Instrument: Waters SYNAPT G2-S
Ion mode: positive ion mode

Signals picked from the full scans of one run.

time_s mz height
26 439.6964 6.8e3
26 218.0844 6.4e3
27 439.1070 5.6e4
27 437.1792 3.4e4
27 462.2642 3.3e4
27 437.0890 2.1e4
27 437.0704 1.7e4
27 957.4682 1.4e4
27 438.5784 1.4e4
27 440.0900 9.9e3
27 238.6101 9.1e3
27 487.2389 5.2e3
28 438.5966 3.8e4
28 437.6457 2.9e4
28 522.2125 2.3e4
28 469.2883 1.6e4
28 436.2521 1.6e4
28 443.2700 1.5e4
28 439.4446 1.4e4
28 438.8216 9.6e3
28 436.7912 8.3e3
28 523.2085 7.9e3
28 439.4899 6.4e3
28 440.3532 5.8e3
28 440.2101 5.6e3
29 521.2145 4.0e4
29 439.1155 3.9e4
29 438.0239 3.6e4
29 439.0249 1.9e4
29 421.2673 1.9e4
29 460.2175 1.0e4
29 436.2187 6.7e3
29 425.2634 5.6e3
31 439.7451 1.3e4
31 332.2409 9.5e3
31 439.8070 8.3e3
31 460.2803 5.6e3
32 459.2441 3.4e6
32 438.2273 5.7e4
32 895.4977 3.0e4
32 437.0497 2.4e4
32 438.7861 1.8e4
32 897.5019 1.0e4
32 879.5246 8.5e3
32 439.5177 7.7e3
32 436.7286 5.7e3
32 491.2707 5.0e3
33 437.3773 5.2e4
33 462.2473 4.1e4
33 522.2172 1.6e4
33 437.0269 1.1e4
33 444.2727 5.5e3
34 438.7229 9.2e3
34 436.2876 5.2e3
34 459.3011 4.6e3
34 439.6307 4.4e3
35 437.8403 7.4e4
36 439.1221 2.3e4
36 439.1823 2.2e4
36 439.0047 8.2e3
36 436.9119 4.7e3
37 896.5007 2.0e4
37 471.3073 5.0e3
38 439.0861 1.1e4
38 438.7932 1.0e4
38 463.2580 8.6e3
38 439.4129 6.4e3
40 438.3007 3.5e4
40 438.9284 2.0e4
40 438.6147 6.4e3
40 438.6321 4.8e3
40 439.5036 3.8e3
42 475.2180 7.1e5
42 477.2182 9.9e4
42 479.2210 6.3e3
43 437.1137 8.2e3
43 438.6513 5.7e3
43 431.2276 4.1e3
44 437.5222 3.1e4
44 437.8146 2.0e4
44 437.7142 1.4e4
44 438.7157 8.8e3
44 875.5333 3.4e3
46 476.2207 2.2e5
46 478.2197 2.5e4
46 438.9602 8.4e3
47 475.1875 7.1e3
47 511.3182 5.8e3
48 437.9941 2.9e4
50 471.3100 5.2e3
50 337.2051 3.9e3
51 437.6358 9.4e3
51 438.0406 8.9e3
51 510.3507 7.3e3
51 331.1782 3.8e3
52 437.8515 6.3e3
53 327.2265 6.9e3
54 458.2955 5.0e3
54 397.2045 4.6e3
54 637.4089 4.4e3
